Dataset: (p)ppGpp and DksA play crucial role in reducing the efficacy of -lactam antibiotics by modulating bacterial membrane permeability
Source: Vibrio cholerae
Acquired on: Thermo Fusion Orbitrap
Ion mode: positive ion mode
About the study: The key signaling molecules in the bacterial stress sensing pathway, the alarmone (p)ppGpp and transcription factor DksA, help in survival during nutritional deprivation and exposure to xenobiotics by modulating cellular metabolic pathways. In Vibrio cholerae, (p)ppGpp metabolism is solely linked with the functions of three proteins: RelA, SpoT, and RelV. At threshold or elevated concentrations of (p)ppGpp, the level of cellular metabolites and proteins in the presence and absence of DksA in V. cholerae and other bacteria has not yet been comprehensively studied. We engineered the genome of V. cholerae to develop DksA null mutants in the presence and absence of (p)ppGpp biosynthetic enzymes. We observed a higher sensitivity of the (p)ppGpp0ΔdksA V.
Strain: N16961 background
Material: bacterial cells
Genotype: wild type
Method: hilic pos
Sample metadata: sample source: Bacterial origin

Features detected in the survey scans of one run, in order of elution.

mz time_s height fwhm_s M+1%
380.707 1106 6.0e3 44 -
483.076 1107 1.7e4 355 -
111.081 1107 1.5e4 167 -
197.154 1107 1.2e4 201 -
276.253 1107 7.4e3 43 -
129.091 1109 1.0e4 151 -
256.264 1109 8.7e3 337 -
97.065 1109 7.3e3 176 -
134.060 1109 6.8e3 99 -
125.096 1111 1.5e4 204 -
429.089 1111 1.0e4 50 -
177.055 1111 7.1e3 307 -
286.777 1111 6.3e3 28 -
101.060 1113 3.0e4 558 -
447.117 1113 2.4e4 224 -
255.232 1113 1.6e4 268 -
110.060 1113 9.7e3 165 -
176.093 1113 8.7e3 43 -
368.722 1113 6.5e3 75 -
129.066 1113 6.3e3 99 -
124.039 1114 5.0e4 586 -
170.096 1114 1.7e4 295 -
123.085 1114 9.0e3 160 -
488.551 1114 6.9e3 60 -
225.185 1114 6.5e3 20 -
152.071 1114 6.2e3 114 -
234.243 1116 2.3e4 208 -
213.185 1116 1.1e4 312 -
173.117 1116 9.1e3 371 -
72.045 1116 8.7e3 702 -
226.159 1116 7.5e3 60 -
109.101 1118 1.0e4 187 -
123.117 1118 7.5e3 76 -
195.123 1120 1.7e4 7 -
185.154 1120 1.3e4 355 -
163.039 1120 8.8e3 197 -
170.118 1120 7.9e3 241 -
426.694 1120 6.9e3 60 -
306.243 1120 6.2e3 27 -
352.762 1122 7.0e3 46 -
320.840 1122 6.8e3 89 -
485.073 1122 6.1e3 50 -
134.060 1123 6.9e3 37 -
448.118 1123 6.3e3 11 -
270.811 1123 6.3e3 39 -
116.986 1125 9.3e3 206 -
159.102 1125 6.5e3 114 -
195.123 1127 1.5e4 11 -
167.107 1127 1.1e4 204 -
144.102 1127 9.6e3 96 -
138.055 1127 7.6e3 568 -
366.731 1127 6.1e3 50 -
144.066 1129 9.3e3 265 -
188.128 1129 8.4e3 520 -
176.093 1129 8.3e3 20 -
139.050 1130 1.6e4 714 -
136.105 1130 1.3e4 760 -
180.872 1130 6.1e3 37 -
116.098 1130 6.1e3 51 -
134.081 1132 1.3e4 245 -
241.216 1132 1.2e4 394 -
174.113 1132 9.6e3 576 -
151.097 1134 2.5e4 758 -
75.055 1134 1.7e4 540 -
219.174 1134 8.1e3 350 -
185.046 1134 6.0e3 25 -
211.169 1136 7.1e3 197 -
124.059 1136 6.5e3 103 -
334.790 1136 6.4e3 82 -
204.123 1136 6.2e3 131 -
195.123 1138 1.8e4 20 -
272.258 1138 7.3e3 243 -
286.776 1138 6.5e3 34 -
234.134 1139 1.2e4 421 -
185.092 1139 6.8e3 69 -
334.303 1139 6.2e3 37 -
126.055 1141 9.0e3 307 -
162.076 1143 8.8e3 142 -
200.184 1143 6.4e3 28 -
253.180 1143 6.3e3 32 -
131.082 1145 3.2e4 753 -
180.159 1145 1.8e4 680 -
176.093 1145 1.0e4 21 -
402.668 1145 7.2e3 30 -
306.264 1145 6.3e3 28 -
201.112 1145 6.2e3 30 -
297.217 1146 2.9e4 483 -
202.107 1146 7.3e3 83 -
424.697 1150 7.8e3 37 -
97.065 1150 6.4e3 20 -
79.054 1150 6.1e3 62 -
102.055 1152 1.1e4 451 -
185.117 1152 9.3e3 393 -
143.082 1153 7.9e3 563 -
142.086 1153 7.8e3 185 -
97.040 1153 6.7e3 50 -
410.720 1153 6.2e3 28 -
454.605 1153 6.1e3 39 -
318.843 1155 1.1e4 138 -
221.138 1155 7.4e3 71 -
195.123 1157 1.7e4 20 -
271.227 1157 1.3e4 380 -
286.238 1157 9.6e3 206 -
199.133 1157 6.5e3 27 -
83.086 1159 1.2e4 94 -
263.249 1159 8.9e3 94 -
392.658 1159 6.9e3 64 -
272.222 1161 9.4e3 27 -
122.089 1162 6.7e3 178 -
126.066 1162 6.6e3 89 -
299.258 1164 2.7e4 9 -
297.243 1164 1.5e4 11 -
101.071 1164 7.9e3 247 -
460.294 1164 7.6e3 7 -
194.118 1166 5.7e4 778 -
389.095 1166 4.0e4 9 -
283.225 1166 6.2e3 34 -
403.111 1168 3.4e4 9 -
226.180 1168 1.4e4 43 -
166.086 1169 2.2e4 352 -
186.149 1169 6.7e3 28 -
332.162 1171 5.0e4 11 23
212.165 1171 1.2e4 20 -
222.113 1171 9.6e3 75 -
818.359 1173 2.4e4 7 -
572.437 1173 2.1e4 7 -
616.463 1173 1.9e4 9 -
490.265 1173 9.9e3 9 -
446.239 1173 8.4e3 9 -
174.077 1173 6.5e3 12 -
512.416 1175 9.8e4 9 24
658.510 1175 8.9e4 9 39
556.442 1175 8.4e4 9 32
600.468 1175 6.9e4 9 30
484.254 1175 6.5e4 9 30
702.536 1175 5.4e4 9 45
628.500 1175 5.3e4 9 35
169.134 1175 5.1e4 27 -
644.494 1175 4.5e4 9 43
746.562 1175 3.4e4 9 -
634.453 1175 3.3e4 9 -
688.521 1175 3.0e4 9 -
329.005 1175 2.6e4 16 -
228.196 1175 2.6e4 11 -
278.175 1175 2.3e4 11 -
440.358 1175 2.2e4 7 -
732.547 1175 2.2e4 9 -
790.588 1175 2.2e4 7 -
528.411 1175 2.2e4 7 -
194.154 1175 2.0e4 20 -
267.172 1175 1.8e4 12 -
576.411 1175 1.7e4 7 -
484.385 1175 1.6e4 9 -
396.332 1175 1.6e4 9 -
195.123 1175 1.5e4 11 -
403.233 1175 1.4e4 7 -
331.002 1175 1.0e4 18 -
394.289 1175 1.0e4 20 -
708.489 1175 9.9e3 7 -
133.134 1175 9.6e3 66 -
134.071 1175 8.3e3 43 -
173.082 1175 8.2e3 25 -
310.201 1175 7.8e3 20 -
351.330 1175 7.7e3 16 -
262.191 1175 7.6e3 9 -
468.390 1177 8.3e4 9 26
496.421 1177 8.1e4 9 32
540.447 1177 7.9e4 9 32
584.473 1177 7.2e4 9 34
452.395 1177 6.9e4 11 24
394.353 1177 6.8e4 9 -
343.296 1177 6.7e4 9 24
424.363 1177 5.5e4 9 -
205.086 1177 5.0e4 12 -
432.238 1177 4.9e4 9 -
371.327 1177 4.3e4 9 -
672.526 1177 3.9e4 9 34
546.400 1177 3.4e4 9 -
380.337 1177 3.3e4 9 -
502.374 1177 3.2e4 9 -
590.426 1177 3.2e4 9 -
473.265 1177 3.1e4 11 -
346.277 1177 3.0e4 7 -
327.008 1177 2.9e4 14 -
716.552 1177 2.5e4 7 -
210.185 1177 2.4e4 11 -
415.212 1177 2.3e4 9 -
176.093 1177 2.3e4 32 -
223.097 1177 2.1e4 12 -
238.180 1177 2.1e4 14 -
547.361 1177 2.1e4 9 -
458.348 1177 2.1e4 7 -
678.479 1177 2.0e4 7 -
209.165 1177 1.9e4 11 -
591.387 1177 1.8e4 7 -
503.334 1177 1.8e4 9 -
532.384 1177 1.7e4 7 -
306.300 1177 1.6e4 18 -
288.253 1177 1.3e4 9 -
330.264 1177 1.3e4 9 -
272.258 1177 1.3e4 11 -
316.285 1177 1.3e4 9 -
368.220 1177 1.1e4 7 -
294.206 1177 1.0e4 9 -
372.830 1177 7.2e3 48 -
239.149 1177 7.0e3 126 -
293.175 1178 6.0e4 11 -
353.079 1178 4.7e4 9 -
332.149 1178 4.4e4 9 -
315.123 1178 4.3e4 9 -
149.060 1178 4.3e4 9 -
408.368 1178 3.8e4 11 -
343.154 1178 3.4e4 9 -
163.075 1178 3.3e4 11 -
208.170 1178 3.2e4 9 -
307.190 1178 3.0e4 11 -
360.181 1178 2.5e4 9 -
318.206 1178 2.1e4 9 -
364.342 1178 1.9e4 9 -
331.131 1178 1.8e4 7 -
381.110 1178 1.8e4 9 -
701.005 1178 1.7e4 7 -
237.196 1178 1.5e4 11 -
458.384 1178 1.5e4 7 -
313.144 1178 1.4e4 9 -
428.337 1178 1.3e4 9 -
298.057 1178 1.2e4 7 -
336.326 1178 1.2e4 12 -
300.290 1178 1.1e4 9 -
517.350 1178 1.0e4 7 -
412.390 1178 9.5e3 11 -
356.316 1178 9.1e3 7 -
410.375 1178 8.7e3 9 -
144.982 1178 8.2e3 48 -
118.065 1178 6.1e3 7 -
356.352 1180 7.6e4 14 27
338.342 1180 7.2e4 16 24
394.308 1180 4.9e4 14 25
352.321 1180 2.9e4 9 -
414.406 1180 2.9e4 23 29
344.266 1180 2.6e4 64 -
191.104 1180 2.4e4 36 -
88.022 1180 2.0e4 12 -
402.956 1180 1.9e4 11 -
507.228 1180 1.7e4 7 -
404.956 1180 1.6e4 7 -
148.025 1180 1.4e4 9 -
175.163 1180 1.2e4 154 -
223.969 1180 1.1e4 9 -
320.316 1180 9.8e3 20 -
310.310 1180 9.6e3 12 -
251.981 1182 9.9e4 12 -
367.238 1182 6.5e4 11 23
125.107 1182 5.8e4 18 -
384.347 1182 5.5e4 12 29
429.240 1182 4.5e4 12 31
253.980 1182 3.9e4 14 -
409.272 1182 3.8e4 12 26
388.342 1182 3.6e4 14 25
422.303 1182 2.6e4 14 -
359.983 1182 2.1e4 16 -
442.400 1182 2.0e4 16 -
362.974 1182 1.8e4 16 -
457.272 1182 1.2e4 18 -
399.347 1182 1.0e4 16 -
311.164 1182 1.0e4 9 -
384.772 1182 1.0e4 20 -
69.045 1182 9.0e3 89 -
282.279 1182 6.9e3 18 -
159.092 1182 6.7e3 9 -
98.071 1184 2.3e4 68 -
224.107 1184 1.0e4 12 -
235.123 1184 1.0e4 7 -
110.071 1184 9.9e3 131 -
221.107 1184 9.1e3 9 -
449.337 1184 8.1e3 11 -
416.374 1184 8.0e3 9 -
150.113 1185 2.8e4 121 -
122.097 1185 1.4e4 21 -
113.082 1185 9.2e3 64 -
353.222 1187 5.0e4 14 23
427.378 1187 1.9e4 25 -
97.076 1187 1.5e4 50 -
170.154 1187 1.5e4 25 -
111.067 1187 1.1e4 99 -
690.507 1187 1.0e4 27 -
243.183 1187 7.6e3 7 -
531.408 1189 3.1e4 18 39
444.405 1189 1.7e4 21 -
269.100 1189 9.4e3 27 -
127.087 1189 6.8e3 28 -
181.170 1191 8.9e4 16 14
462.361 1191 1.8e4 16 -
447.347 1191 1.5e4 14 -
169.076 1191 1.2e4 18 -
483.291 1191 1.1e4 21 -
274.827 1191 7.0e3 27 -
257.248 1191 6.4e3 23 -
388.720 1191 6.3e3 14 -
465.334 1193 7.6e3 12 -
701.410 1194 2.6e4 23 50
237.233 1194 1.7e4 14 -
382.699 1194 1.4e4 103 -
362.715 1194 6.1e3 41 -
195.186 1196 8.1e4 12 15
209.201 1196 1.7e4 11 -
223.217 1196 1.7e4 14 -
104.107 1196 6.6e3 14 -
663.454 1198 7.4e4 21 49
139.123 1198 4.6e4 28 -
515.413 1198 3.6e4 21 38
195.123 1198 1.3e4 25 -
372.746 1198 8.8e3 69 -
167.154 1200 2.8e4 25 -
153.139 1200 2.7e4 25 -
288.290 1200 2.4e4 23 -
573.466 1200 1.8e4 18 -
562.627 1200 8.9e3 64 -
721.507 1201 6.4e4 21 47
274.274 1201 2.0e4 16 -
600.520 1201 1.0e4 25 -
537.395 1201 9.1e3 23 -
424.697 1201 8.9e3 78 -
368.722 1201 8.8e3 71 -
484.653 1201 6.7e3 60 -
334.790 1201 6.7e3 53 -
558.586 1201 6.5e3 20 -
73.065 1201 6.2e3 34 -
284.779 1203 7.5e3 75 -
328.736 1203 7.2e3 107 -
202.180 1205 4.0e4 50 16
684.203 1205 2.2e4 46 69
212.842 1205 9.5e3 20 -
276.832 1205 9.0e3 69 -
318.725 1207 2.9e4 119 -
129.139 1207 7.9e3 89 -
99.055 1207 6.5e3 30 -
300.753 1209 2.1e4 100 -
474.603 1209 9.5e3 89 -
111.092 1210 2.0e4 57 -
759.222 1210 1.9e4 41 59
269.814 1210 9.9e3 92 -
314.788 1210 9.7e3 69 -
450.616 1210 9.3e3 78 -
366.731 1210 9.1e3 76 -
292.798 1210 9.1e3 62 -
456.632 1210 6.5e3 53 -
572.677 1210 6.3e3 27 -
818.358 1210 6.0e3 27 -
163.123 1212 1.7e4 25 -
628.551 1212 1.0e4 28 -
534.559 1212 8.9e3 78 -
380.707 1212 8.3e3 80 -
544.656 1212 7.1e3 43 -
388.720 1212 6.2e3 11 -
221.111 1214 2.9e4 16 -
246.790 1214 1.1e4 158 -
611.185 1214 8.6e3 110 -
352.762 1214 8.2e3 57 -
546.653 1214 8.2e3 59 -
144.138 1216 1.9e4 50 -
402.668 1216 1.1e4 98 -
286.777 1216 8.2e3 73 -
450.721 1216 7.2e3 20 -
512.577 1216 6.0e3 23 -
758.222 1217 2.5e4 37 -
304.300 1217 1.1e4 96 -
656.583 1217 1.0e4 41 55
410.720 1217 8.8e3 60 -
366.725 1217 6.0e3 25 -
242.795 1219 4.2e4 123 -
289.237 1219 6.0e3 9 -
320.722 1221 1.4e4 101 -
378.681 1221 1.1e4 89 -
832.241 1221 1.1e4 43 69
426.694 1221 9.7e3 87 -
219.174 1221 7.8e3 14 -
168.862 1223 2.4e4 160 -
304.748 1223 1.2e4 82 -
408.723 1223 9.0e3 64 -
286.785 1223 8.5e3 39 -
510.580 1223 8.1e3 48 -
236.831 1223 7.2e3 78 -
677.511 1223 6.9e3 12 -
476.600 1223 6.3e3 69 -
258.279 1225 2.9e4 11 -
302.751 1225 2.5e4 121 -
394.655 1225 7.3e3 27 -
448.619 1225 6.4e3 36 -
323.299 1225 6.1e3 37 -
69.045 1225 6.1e3 12 -
244.792 1226 3.3e4 107 -
398.673 1226 1.5e4 91 -
906.260 1226 6.9e3 20 -
434.642 1226 6.7e3 36 -
316.727 1228 2.4e4 107 -
400.671 1228 1.9e4 107 -
376.684 1228 1.7e4 99 -
458.629 1228 1.2e4 96 -
532.562 1228 7.4e3 80 -
